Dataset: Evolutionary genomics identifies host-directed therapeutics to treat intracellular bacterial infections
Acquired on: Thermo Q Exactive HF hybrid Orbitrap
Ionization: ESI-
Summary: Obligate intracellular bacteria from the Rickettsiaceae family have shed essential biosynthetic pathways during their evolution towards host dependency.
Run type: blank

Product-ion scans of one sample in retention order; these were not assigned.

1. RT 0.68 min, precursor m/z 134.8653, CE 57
57.761 901
83.573 863
90.506 923
106.567 999
120.407 966
128.583 914

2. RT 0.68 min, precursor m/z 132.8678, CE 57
55.165 874
66.513 837
71.358 999
114.908 872

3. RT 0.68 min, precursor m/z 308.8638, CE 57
55.835 999
107.204 883
210.518 984
245.029 984

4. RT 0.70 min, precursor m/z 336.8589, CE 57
60.040 999
71.041 949
85.900 892
282.725 890

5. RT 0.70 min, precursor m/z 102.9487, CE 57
52.187 999

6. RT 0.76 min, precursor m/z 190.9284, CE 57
58.784 709
68.291 665
68.558 786
118.442 999
158.628 688
165.352 778

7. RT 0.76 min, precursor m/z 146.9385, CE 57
51.601 852
54.455 904
54.911 894
55.179 865
93.527 999
131.956 971

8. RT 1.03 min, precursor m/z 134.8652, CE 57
134.831 8
134.841 8
134.865 999
134.892 16

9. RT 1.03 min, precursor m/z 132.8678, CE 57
87.184 14
107.534 16
132.868 999

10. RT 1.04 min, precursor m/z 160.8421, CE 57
145.891 9
160.842 999

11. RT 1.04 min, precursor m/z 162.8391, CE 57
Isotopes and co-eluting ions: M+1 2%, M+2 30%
66.010 7
92.996 17
118.993 22
142.992 6
147.893 7
162.839 999

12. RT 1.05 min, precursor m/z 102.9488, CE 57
53.200 295
62.383 306
87.925 999

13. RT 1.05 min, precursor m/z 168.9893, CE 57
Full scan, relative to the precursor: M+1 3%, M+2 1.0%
92.996 21
104.916 20
115.064 19
122.894 80
124.885 26
125.097 165
168.989 999

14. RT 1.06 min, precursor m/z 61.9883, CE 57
61.988 999

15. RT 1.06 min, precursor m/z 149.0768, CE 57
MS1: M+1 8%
65.998 8
121.082 26
130.060 13
146.055 5
149.077 999

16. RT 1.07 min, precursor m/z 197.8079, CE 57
61.988 29
153.900 24
160.842 350
162.839 999
197.808 886

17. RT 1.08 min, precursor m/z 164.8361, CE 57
56.230 21
58.508 21
92.095 22
134.759 24
135.614 22
139.494 22
146.425 24
164.836 999

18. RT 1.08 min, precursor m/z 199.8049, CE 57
51.067 29
54.062 31
162.839 999
164.836 958
199.805 961

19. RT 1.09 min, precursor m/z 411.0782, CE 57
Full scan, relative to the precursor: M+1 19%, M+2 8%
79.957 111
95.952 31
96.960 999
265.148 695
367.089 26

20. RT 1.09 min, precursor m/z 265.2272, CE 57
79.957 161
95.952 34
96.960 999

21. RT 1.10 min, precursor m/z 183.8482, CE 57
57.975 999
183.848 253

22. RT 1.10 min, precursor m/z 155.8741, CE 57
57.976 999
92.050 26
97.109 22
155.874 665

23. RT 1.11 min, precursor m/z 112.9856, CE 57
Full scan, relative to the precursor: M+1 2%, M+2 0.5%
68.996 999
112.986 34

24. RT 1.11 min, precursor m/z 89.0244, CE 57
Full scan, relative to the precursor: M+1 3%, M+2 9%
87.009 56
89.024 999

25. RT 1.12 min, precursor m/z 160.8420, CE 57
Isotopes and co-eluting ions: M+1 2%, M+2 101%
57.976 7
115.119 7
160.842 999

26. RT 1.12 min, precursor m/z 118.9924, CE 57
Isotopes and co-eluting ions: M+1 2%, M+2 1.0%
68.996 601
83.927 337
118.993 999

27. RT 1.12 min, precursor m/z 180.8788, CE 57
57.976 999
59.971 109
68.996 70
92.920 952
100.867 42
114.936 102
116.934 447
136.910 517
180.878 756

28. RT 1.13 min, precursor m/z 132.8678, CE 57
50.532 24
55.025 26
59.890 23
75.799 37
118.438 29
132.868 999

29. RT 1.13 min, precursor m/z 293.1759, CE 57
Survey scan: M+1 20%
59.005 38
64.028 42
71.014 66
96.960 137
148.053 201
177.092 61
205.123 152
220.147 441
221.154 999
236.078 48
236.106 751
293.176 279

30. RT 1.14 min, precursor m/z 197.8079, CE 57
61.988 67
62.062 24
83.994 23
103.920 33
134.164 21
142.001 20
160.842 386
162.839 999
180.897 21
197.808 805

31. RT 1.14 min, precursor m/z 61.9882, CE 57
61.988 999

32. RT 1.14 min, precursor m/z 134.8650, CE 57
62.899 18
75.913 19
124.066 21
134.865 999

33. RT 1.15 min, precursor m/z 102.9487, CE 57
75.693 365
87.925 999

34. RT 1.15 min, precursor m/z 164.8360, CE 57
58.039 22
61.324 21
85.250 25
104.913 22
136.596 27
147.333 21
158.472 25
164.836 999

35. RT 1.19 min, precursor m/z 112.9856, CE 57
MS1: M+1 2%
68.996 999
112.986 37

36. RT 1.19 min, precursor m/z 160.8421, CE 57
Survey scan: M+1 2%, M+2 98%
160.803 17
160.842 999
160.874 14
160.890 10

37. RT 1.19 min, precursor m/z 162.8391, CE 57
63.062 5
92.996 31
118.992 27
142.993 11
162.839 999

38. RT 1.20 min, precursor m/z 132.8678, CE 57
50.054 17
58.067 15
70.956 18
91.917 16
132.868 999

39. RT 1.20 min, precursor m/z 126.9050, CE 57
53.216 14
76.690 15
87.892 17
96.584 16
126.905 999

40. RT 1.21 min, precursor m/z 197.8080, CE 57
55.021 53
61.988 195
103.920 77
141.912 121
148.970 54
153.900 165
160.843 360
162.839 999
185.221 50
197.808 675

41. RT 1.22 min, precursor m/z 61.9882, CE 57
61.988 999

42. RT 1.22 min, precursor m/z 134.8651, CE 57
86.518 16
134.865 999

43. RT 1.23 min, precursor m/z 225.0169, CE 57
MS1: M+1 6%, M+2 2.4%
82.077 441
92.996 708
96.904 445
96.960 725
121.925 447
145.094 455
178.834 659
204.989 999

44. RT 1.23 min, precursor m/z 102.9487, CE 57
55.171 180
87.925 999
88.821 233

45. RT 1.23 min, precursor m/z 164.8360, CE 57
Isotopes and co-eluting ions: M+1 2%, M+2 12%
52.616 19
53.332 21
53.571 19
63.331 20
104.723 23
121.066 60
164.836 999

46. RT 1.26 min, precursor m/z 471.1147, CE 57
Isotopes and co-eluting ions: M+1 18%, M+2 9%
79.957 116
119.050 242
183.012 450
325.139 23
325.184 999
325.229 27
427.126 59
471.115 47

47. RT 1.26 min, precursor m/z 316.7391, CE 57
99.925 15
126.882 17
126.905 596
170.871 13
316.739 999

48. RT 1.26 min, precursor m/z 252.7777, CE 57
126.905 999
252.778 341

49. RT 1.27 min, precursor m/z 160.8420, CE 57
78.903 11
91.066 12
120.991 15
160.842 999

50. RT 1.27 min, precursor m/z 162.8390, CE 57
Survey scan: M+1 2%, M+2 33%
54.957 11
92.995 55
118.992 109
119.050 13
140.009 11
142.993 24
154.169 11
162.839 999

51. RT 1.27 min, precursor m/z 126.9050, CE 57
126.875 11
126.905 999
126.928 21
